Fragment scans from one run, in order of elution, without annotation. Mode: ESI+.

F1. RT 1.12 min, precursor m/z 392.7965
#mass/charge,height
268.154,100
278.846,55
269.145,31
369.929,29
336.178,25
112.842,21
148.981,21
114.144,21
322.991,20
374.978,20
329.148,19
371.991,18
376.259,18
253.160,18
277.928,16
309.147,16
345.763,15
347.029,15
329.997,15
314.376,13
373.831,13
355.116,12

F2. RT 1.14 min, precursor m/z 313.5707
#mass/charge,height
296.139,100
109.133,69
255.054,45
265.148,39
249.057,36
267.174,33
276.962,33
257.055,31
292.193,28
222.991,27
295.320,26
289.834,23
258.209,21
298.178,20
235.978,20
103.127,19
294.211,19
239.303,16
220.240,16
289.053,16
245.210,16
278.022,16

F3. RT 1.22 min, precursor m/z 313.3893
#mass/charge,height
293.977,100
287.115,98
179.169,98
257.229,96
239.178,94
123.066,89
267.026,82
296.108,78
258.272,74
252.856,70
296.342,62
235.991,61
259.244,61
236.247,61
303.025,60
296.897,56
221.147,52
303.811,50
253.808,48
220.116,47
172.224,46
127.053,45

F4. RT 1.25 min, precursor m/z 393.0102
#mass/charge,height
268.083,100
149.008,88
280.155,54
279.165,50
376.239,46
377.144,39
265.022,34
281.150,34
347.238,32
251.195,30
269.047,30
260.978,29
375.154,25
333.022,23
376.059,20
291.170,20
371.899,20
331.096,19
197.146,17
295.116,17
370.819,16
335.368,15

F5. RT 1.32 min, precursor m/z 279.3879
#mass/charge,height
180.089,100
261.137,93
205.055,84
260.120,61
139.054,53
234.023,44
161.172,42
246.897,42
262.030,38
218.965,36
165.116,36
262.208,35
182.021,33
148.866,32
131.116,31
223.048,31
243.115,30
222.078,27
134.991,27
233.186,25
209.115,23
242.231,20

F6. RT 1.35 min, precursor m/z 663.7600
#mass/charge,height
607.275,100
551.214,54
608.362,45
552.261,20
618.751,11
609.357,8
643.900,6
646.004,6
625.348,6
646.922,5
563.773,5
577.924,5
599.206,5
497.308,4
570.217,4

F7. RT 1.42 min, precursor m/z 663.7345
#mass/charge,height
607.291,100
551.255,70
608.270,46
552.333,24
495.291,14
553.298,8
646.069,8
600.658,7
601.896,6
496.330,6
621.727,5
646.617,5
497.255,4
651.368,4
609.423,4

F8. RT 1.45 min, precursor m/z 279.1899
#mass/charge,height
180.072,100
243.201,97
205.033,74
149.050,72
262.168,58
245.127,57
259.836,56
263.147,53
261.267,50
219.013,46
208.106,40
200.962,39
148.116,38
173.161,38
245.851,34
157.153,33
260.060,31
166.959,31
223.087,31
168.053,27
243.772,25
259.178,24

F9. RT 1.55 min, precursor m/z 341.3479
#mass/charge,height
312.204,100
283.210,96
266.969,82
322.025,78
323.791,74
109.107,67
206.022,61
248.241,59
223.064,56
155.022,53
282.304,53
281.897,52
227.959,49
111.006,46
327.991,46
304.991,46
213.928,45
264.053,44
268.773,44
325.240,43
323.022,42
243.211,41

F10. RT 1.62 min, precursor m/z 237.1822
#mass/charge,height
118.072,100
177.004,17
195.077,15
108.080,6
138.897,5
163.199,4
218.165,4
118.996,4

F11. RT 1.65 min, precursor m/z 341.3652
#mass/charge,height
297.072,100
275.283,97
227.991,95
136.865,80
311.960,74
282.139,67
317.328,66
323.178,57
220.022,49
200.056,43
291.116,43
270.088,42
294.896,39
327.867,36
262.772,33
322.147,30
325.053,28
270.771,27
258.866,26
283.966,26
239.958,24
283.053,22

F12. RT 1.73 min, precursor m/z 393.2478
#mass/charge,height
268.053,100
375.361,63
320.121,56
370.147,36
307.199,32
269.142,32
374.882,31
173.053,30
376.105,30
251.215,30
370.994,28
304.334,28
376.938,27
369.116,27
323.053,27
199.215,26
211.057,26
371.337,25
159.053,25
186.053,22
279.846,22
236.210,21

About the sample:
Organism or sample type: Fungi
Instrument: amaZon X
Preparation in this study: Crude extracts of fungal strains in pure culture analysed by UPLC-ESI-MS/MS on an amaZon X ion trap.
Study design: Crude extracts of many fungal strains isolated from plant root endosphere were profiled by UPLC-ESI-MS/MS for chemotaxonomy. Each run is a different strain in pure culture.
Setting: root endosphere isolate
Material: crude extract of pure fungal culture
Method: UPLC-ESI-MS/MS, amaZon X
Dataset: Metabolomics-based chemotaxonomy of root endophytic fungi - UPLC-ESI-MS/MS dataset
